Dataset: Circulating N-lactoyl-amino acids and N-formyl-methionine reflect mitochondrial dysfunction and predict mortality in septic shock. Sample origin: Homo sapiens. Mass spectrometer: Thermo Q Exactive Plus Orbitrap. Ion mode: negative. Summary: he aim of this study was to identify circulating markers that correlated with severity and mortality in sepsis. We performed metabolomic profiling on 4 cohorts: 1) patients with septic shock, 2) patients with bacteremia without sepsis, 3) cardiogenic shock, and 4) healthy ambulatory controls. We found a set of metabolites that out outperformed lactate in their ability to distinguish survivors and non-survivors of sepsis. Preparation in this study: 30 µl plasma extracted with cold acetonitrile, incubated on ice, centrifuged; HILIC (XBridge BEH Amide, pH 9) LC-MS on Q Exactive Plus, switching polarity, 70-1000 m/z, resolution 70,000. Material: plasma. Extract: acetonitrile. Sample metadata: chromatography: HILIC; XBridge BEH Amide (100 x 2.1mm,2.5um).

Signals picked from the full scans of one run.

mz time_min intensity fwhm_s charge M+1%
356.169 2.21 6.2e5 35 - -
194.057 2.21 2.7e5 10 - -
255.125 2.21 2.0e5 16 - -
156.041 2.21 1.7e5 20 - -
299.685 2.21 1.3e5 20 - -
353.087 2.21 1.3e5 14 - -
336.160 2.21 1.1e5 14 - -
353.229 2.21 9.1e4 10 - -
337.123 2.21 9.0e4 7 - -
250.766 2.21 8.3e4 19 - -
78.896 2.23 1.0e5 13 - -
510.254 2.23 7.1e4 16 - -
78.706 2.23 7.1e4 5 - -
131.071 2.25 1.1e6 5 - -
121.029 2.25 7.5e5 20 1 11
200.797 2.25 2.2e5 16 - -
305.680 2.25 2.1e5 20 - -
273.972 2.25 2.0e5 13 - -
275.970 2.25 1.8e5 12 - -
433.392 2.25 1.4e5 8 - -
435.391 2.25 1.3e5 8 - -
132.067 2.25 1.1e5 10 - -
78.943 2.25 1.0e5 12 - -
152.048 2.25 1.0e5 9 - -
140.072 2.25 8.6e4 6 - -
583.382 2.25 7.3e4 14 - -
88.543 2.25 7.1e4 33 - -
95.014 2.25 5.8e4 13 - -
307.678 2.25 5.5e4 9 - -
107.050 2.27 1.1e6 8 - -
112.015 2.27 1.1e6 6 - -
167.083 2.27 8.3e5 19 - -
454.172 2.27 6.3e5 22 1 32
111.020 2.27 5.5e5 10 - -
303.681 2.27 4.0e5 20 - -
353.382 2.27 3.5e5 12 1 27
102.028 2.27 2.5e5 8 - -
319.004 2.27 2.4e5 13 - -
352.934 2.27 2.0e5 12 - -
505.220 2.27 1.8e5 9 1 30
197.057 2.27 1.5e5 12 - -
471.064 2.27 1.2e5 12 - -
97.520 2.27 7.7e4 20 - -
254.951 2.27 7.2e4 17 - -
95.976 2.27 6.3e4 13 - -
99.926 2.27 5.0e4 12 - -
179.997 2.29 5.5e5 14 - -
87.009 2.29 4.9e5 15 - -
88.292 2.29 4.4e5 33 - -
482.068 2.29 3.1e5 37 1 31
580.362 2.29 2.6e5 26 - -
200.031 2.29 2.5e5 19 - -
377.603 2.29 1.9e5 20 - -
147.066 2.29 1.6e5 19 - -
281.033 2.29 1.5e5 11 - -
578.346 2.29 1.4e5 27 - -
106.044 2.29 1.3e5 14 - -
426.055 2.29 1.2e5 24 - -
253.083 2.29 1.0e5 6 - -
473.041 2.29 1.0e5 7 - -
248.768 2.29 1.0e5 20 - -
563.992 2.29 9.7e4 16 - -
403.019 2.29 8.8e4 7 - -
439.234 2.29 6.2e4 11 - -
88.417 2.29 5.6e4 9 - -
455.069 2.31 5.8e5 11 1 23
169.062 2.31 3.5e5 13 - -
555.350 2.31 3.0e5 27 1 29
353.125 2.31 2.7e5 13 - -
351.145 2.31 2.4e5 29 1 25
321.002 2.31 2.0e5 11 - -
279.035 2.31 2.0e5 7 - -
521.251 2.31 1.9e5 13 - -
194.997 2.31 1.3e5 14 - -
78.706 2.31 1.1e5 5 - -
471.043 2.31 8.3e4 10 - -
716.319 2.31 8.1e4 9 - -
473.061 2.31 8.1e4 12 - -
228.073 2.31 8.0e4 14 - -
165.041 2.31 5.1e4 16 - -
437.193 2.31 5.0e4 9 - -
73.030 2.33 7.3e5 63 - -
438.177 2.33 3.0e5 11 1 24
353.236 2.33 1.6e5 7 - -
353.255 2.33 1.2e5 9 - -
354.135 2.33 9.3e4 12 - -
544.176 2.33 5.7e4 8 - -
709.335 2.35 9.3e5 12 1 18
78.595 2.35 4.0e5 11 - -
259.130 2.35 3.9e5 12 1 16
435.163 2.35 3.9e5 14 1 25
729.311 2.35 3.2e5 9 1 36
480.310 2.35 1.8e5 22 1 36
124.040 2.35 1.4e5 24 - -
354.146 2.35 1.4e5 4 - -
139.051 2.35 1.2e5 14 - -
177.123 2.35 1.2e5 23 - -
113.061 2.35 1.2e5 22 - -
524.279 2.35 1.0e5 22 - -
848.493 2.35 9.5e4 14 - -
